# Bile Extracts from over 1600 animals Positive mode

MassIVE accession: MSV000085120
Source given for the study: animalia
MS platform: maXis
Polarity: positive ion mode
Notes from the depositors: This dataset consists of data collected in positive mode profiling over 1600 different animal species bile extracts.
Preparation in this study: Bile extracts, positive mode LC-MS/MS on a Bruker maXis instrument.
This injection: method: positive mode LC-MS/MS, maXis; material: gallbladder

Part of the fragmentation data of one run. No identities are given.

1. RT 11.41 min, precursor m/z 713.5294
- ++++ (> 50 %): 645.535 646.540
- +++ (20–50 %): 647.544
- ++ (5–20 %): 329.229 643.525 646.447 647.466 648.572
- + (≤ 5 %): 200.948 207.066 261.038 261.079 305.246 306.199 335.182 335.249 553.871 646.405

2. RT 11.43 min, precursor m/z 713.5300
- ++++ (> 50 %): 645.540 646.539
- +++ (20–50 %): 646.467
- ++ (5–20 %): 226.960 238.906 313.270 643.470 643.533 644.503 644.604 645.385 647.549 648.537

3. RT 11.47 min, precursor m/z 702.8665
- ++++ (> 50 %): 226.951
- ++ (5–20 %): 158.963 227.960 362.932 365.136 633.498 633.564
- + (≤ 5 %): 162.045 184.049 226.887 294.926 364.947 565.277 634.451 634.548 700.661

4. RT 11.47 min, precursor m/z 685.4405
- ++++ (> 50 %): 685.435
- +++ (20–50 %): 619.536
- ++ (5–20 %): 217.196 226.941 615.489 617.524 620.528
- + (≤ 5 %): 614.999

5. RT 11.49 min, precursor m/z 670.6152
- ++++ (> 50 %): 670.615
- ++ (5–20 %): 158.957 226.949
- + (≤ 5 %): 134.995 333.119 362.932

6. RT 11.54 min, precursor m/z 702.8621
- ++++ (> 50 %): 226.949
- +++ (20–50 %): 158.962
- ++ (5–20 %): 362.923 633.544
- + (≤ 5 %): 162.043 184.074 200.952 227.950 288.960 294.953 296.977 307.154 365.098 365.129 430.910 634.549 700.482

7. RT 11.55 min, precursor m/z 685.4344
- ++++ (> 50 %): 685.433
- ++ (5–20 %): 226.947 615.502 617.530 619.531 620.528
- + (≤ 5 %): 616.480 683.368

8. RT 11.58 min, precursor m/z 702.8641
- ++++ (> 50 %): 226.951
- +++ (20–50 %): 158.963
- ++ (5–20 %): 294.932 362.928 365.133
- + (≤ 5 %): 227.956 298.021 362.885 395.232

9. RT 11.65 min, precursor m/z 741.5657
- ++++ (> 50 %): 673.576 674.579
- ++ (5–20 %): 158.962 200.953 226.954 270.985 454.270 670.609 671.563 672.559 673.471 674.445 674.485 675.538 675.586 676.610
- + (≤ 5 %): 195.098 336.925 351.217 401.012 676.567 738.780

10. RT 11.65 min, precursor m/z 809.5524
- ++++ (> 50 %): 673.575
- +++ (20–50 %): 674.575
- ++ (5–20 %): 97.073 158.967 200.953 233.111 336.917 404.908 528.370 670.604 673.384 674.505 675.574 676.624 807.806
- + (≤ 5 %): 207.098 270.967 315.185 439.381

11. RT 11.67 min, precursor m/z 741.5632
- ++++ (> 50 %): 673.572
- +++ (20–50 %): 674.575
- ++ (5–20 %): 670.605 674.494 675.579
- + (≤ 5 %): 158.960 302.211 355.263 369.357 383.289 671.535 671.604 672.615 673.329 673.413 674.424 676.578

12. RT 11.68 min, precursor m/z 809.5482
- ++++ (> 50 %): 673.569
- +++ (20–50 %): 674.575
- ++ (5–20 %): 158.963 673.405 674.512 675.536 675.581
- + (≤ 5 %): 102.082 156.991 200.950 207.100 226.946 291.179 302.190 505.388 506.380 670.608 671.622 674.446

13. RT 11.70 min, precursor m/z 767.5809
- ++++ (> 50 %): 226.949 699.588 700.594
- +++ (20–50 %): 700.519
- ++ (5–20 %): 158.962 226.914 294.940 342.292 362.921 699.393 699.471 701.595
- + (≤ 5 %): 357.147 383.285 388.261 700.437

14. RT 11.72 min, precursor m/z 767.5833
- ++++ (> 50 %): 699.591 700.590
- +++ (20–50 %): 226.952
- ++ (5–20 %): 226.913 362.923 699.366 699.428 701.597 702.599
- + (≤ 5 %): 327.228 430.925 683.750 699.313 700.434 702.530

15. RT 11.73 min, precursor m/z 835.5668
- ++++ (> 50 %): 699.589
- +++ (20–50 %): 226.952 700.596
- ++ (5–20 %): 158.961 362.932 430.912 699.498 700.541 701.603
- + (≤ 5 %): 216.909 294.942 383.275 425.211

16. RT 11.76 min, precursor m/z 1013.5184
- ++++ (> 50 %): 226.952
- ++ (5–20 %): 158.964 227.946 294.931
- + (≤ 5 %): 226.890 362.929 673.570 696.881 880.734

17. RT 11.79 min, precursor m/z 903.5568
- ++++ (> 50 %): 158.962 226.952
- +++ (20–50 %): 430.915
- ++ (5–20 %): 95.088 184.981 222.964 226.888 265.147 294.945 362.925 363.912 430.879 623.444 699.590 700.586 901.719

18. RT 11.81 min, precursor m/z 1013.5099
- ++++ (> 50 %): 226.948
- +++ (20–50 %): 158.966
- ++ (5–20 %): 226.908 294.936 336.932 362.906 365.138 673.598
- + (≤ 5 %): 270.969 292.156 337.093 880.727 882.680 941.732 1010.768

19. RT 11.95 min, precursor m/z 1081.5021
- ++++ (> 50 %): 226.949
- +++ (20–50 %): 294.930
- ++ (5–20 %): 158.956 362.902 362.925 430.918 673.574
- + (≤ 5 %): 227.952 228.952 265.960 337.134 949.632

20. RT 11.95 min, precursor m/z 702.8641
- ++++ (> 50 %): 226.948
- +++ (20–50 %): 158.963
- ++ (5–20 %): 158.940 184.071 227.957 294.938 362.926 365.139 699.591 700.525 700.565
- + (≤ 5 %): 311.177

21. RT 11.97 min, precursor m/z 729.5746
- ++++ (> 50 %): 361.235
- +++ (20–50 %): 362.237 685.390 686.442
- ++ (5–20 %): 188.929 212.142 359.207 522.224 661.582 685.444 686.410

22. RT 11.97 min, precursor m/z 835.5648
- ++++ (> 50 %): 226.952 699.585
- +++ (20–50 %): 158.962 362.924 430.917 700.572 700.595
- ++ (5–20 %): 175.037 210.134 226.891 294.905 362.846 363.900 370.185 498.901 609.458 699.464 700.498 701.596

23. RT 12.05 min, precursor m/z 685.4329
- ++++ (> 50 %): 685.435
- ++ (5–20 %): 158.959 217.080 226.946 234.899 319.182 349.057 411.188
- + (≤ 5 %): 210.959

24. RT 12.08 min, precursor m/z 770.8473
- ++++ (> 50 %): 226.950
- ++ (5–20 %): 158.964 227.951 294.933 362.922 430.906 699.594 700.596
- + (≤ 5 %): 216.920 228.957 295.940 405.222 430.869 517.379 700.527 701.609

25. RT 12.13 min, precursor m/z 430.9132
- ++++ (> 50 %): 158.962
- +++ (20–50 %): 226.950
- + (≤ 5 %): 225.094

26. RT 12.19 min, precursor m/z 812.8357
- ++++ (> 50 %): 184.072 200.952
- ++ (5–20 %): 158.962 226.951 336.921 404.919
- + (≤ 5 %): 146.976 185.079 268.935 344.880 362.916 373.212 404.842 446.895 472.874 472.911 540.898 626.536 626.592 650.872 673.575 750.597

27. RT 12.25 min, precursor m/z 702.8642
- ++++ (> 50 %): 226.950
- +++ (20–50 %): 158.963
- ++ (5–20 %): 184.072 362.925 430.908
- + (≤ 5 %): 227.955 294.937

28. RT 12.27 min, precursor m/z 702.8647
- ++++ (> 50 %): 226.950
- +++ (20–50 %): 158.963 184.071
- ++ (5–20 %): 362.924 430.913
- + (≤ 5 %): 185.073 227.957 294.940

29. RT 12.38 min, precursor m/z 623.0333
- ++++ (> 50 %): 540.003 623.032
- +++ (20–50 %): 393.966 477.983 558.015
- ++ (5–20 %): 204.972 289.935 292.924 331.951 333.933 351.959 413.972 415.970 455.982 457.982 475.996 477.002 477.929 478.982 541.012
- + (≤ 5 %): 333.955 540.947

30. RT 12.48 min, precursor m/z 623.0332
- ++++ (> 50 %): 540.007 623.030
- +++ (20–50 %): 393.970 477.983 558.017
- ++ (5–20 %): 125.990 289.943 331.953 333.950 351.965 353.953 373.961 395.964 413.975 415.976 455.985 457.987 475.994 478.978 541.001
- + (≤ 5 %): 290.928 329.960

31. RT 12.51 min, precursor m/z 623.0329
- ++++ (> 50 %): 540.007 623.035
- +++ (20–50 %): 393.970 475.994 477.990 558.019
- ++ (5–20 %): 269.936 289.945 331.952 351.962 413.976 415.972 455.985 457.979 541.008
- + (≤ 5 %): 287.949 290.920 291.940 309.951 329.954 353.960 478.992

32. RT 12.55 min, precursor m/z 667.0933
- ++++ (> 50 %): 622.034
- ++ (5–20 %): 188.872 192.099 266.908 359.837 390.885 413.974 476.003 477.974 478.949 621.930 622.973 623.036 624.044

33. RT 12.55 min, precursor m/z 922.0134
- ++++ (> 50 %): 922.006
- ++ (5–20 %): 236.915 301.131 329.849 427.279 622.030 868.137
- + (≤ 5 %): 585.905 712.127 736.270 738.251

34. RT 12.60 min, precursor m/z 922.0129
- ++++ (> 50 %): 922.011
- ++ (5–20 %): 301.137 677.990
- + (≤ 5 %): 177.017 288.912 324.916 612.906 622.033 622.780 679.930 712.837 747.153

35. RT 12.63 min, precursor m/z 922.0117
- ++++ (> 50 %): 922.012
- ++ (5–20 %): 301.139 677.970
- + (≤ 5 %): 321.942 451.924 622.030 677.826 760.256

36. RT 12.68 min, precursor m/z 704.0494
- ++++ (> 50 %): 644.009
- +++ (20–50 %): 645.020
- ++ (5–20 %): 164.043 184.062 316.982 358.804 420.843 435.369 440.826 456.899 585.954 603.033 622.050 643.864

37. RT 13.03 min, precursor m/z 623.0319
- ++++ (> 50 %): 540.007 623.032
- +++ (20–50 %): 393.968 455.986 475.997 477.990 558.018
- ++ (5–20 %): 287.947 289.945 331.953 351.961 395.965 413.976 415.974 416.964 457.985 478.977 541.010
- + (≤ 5 %): 248.980 291.938 333.952 353.953

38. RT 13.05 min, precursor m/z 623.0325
- ++++ (> 50 %): 540.006 623.032
- +++ (20–50 %): 393.968 475.990 477.988 558.016
- ++ (5–20 %): 289.943 290.931 331.955 351.960 353.954 373.964 395.961 413.977 415.972 455.988 457.988 478.980 541.007
- + (≤ 5 %): 125.992 269.933 333.950

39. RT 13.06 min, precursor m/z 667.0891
- ++++ (> 50 %): 622.036
- ++ (5–20 %): 189.006 207.024 263.240 317.958 336.172 349.067 395.942 413.918 477.991 527.436 539.992 621.917 623.027

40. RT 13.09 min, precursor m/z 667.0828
- ++++ (> 50 %): 622.029
- ++ (5–20 %): 343.003 477.980 539.991 558.015 621.948 623.045
- + (≤ 5 %): 177.054 415.961 444.769 450.846

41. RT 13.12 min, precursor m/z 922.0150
- ++++ (> 50 %): 922.018
- ++ (5–20 %): 301.131
- + (≤ 5 %): 301.000 486.942 565.964 622.019 677.959

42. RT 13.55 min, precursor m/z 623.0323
- ++++ (> 50 %): 540.006 623.032
- +++ (20–50 %): 393.972 455.988 475.995 477.989 558.015
- ++ (5–20 %): 287.949 289.940 290.928 291.937 331.953 351.957 395.962 413.976 415.973 457.988 478.989 541.005
- + (≤ 5 %): 333.950 353.956 476.995

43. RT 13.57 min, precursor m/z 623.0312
- ++++ (> 50 %): 540.005 623.032
- +++ (20–50 %): 393.968 475.995 477.988 558.017
- ++ (5–20 %): 289.941 331.954 351.960 413.975 415.970 455.985 457.981 478.982 541.008
- + (≤ 5 %): 125.990 269.935 287.951 290.923 352.944 353.952 559.011
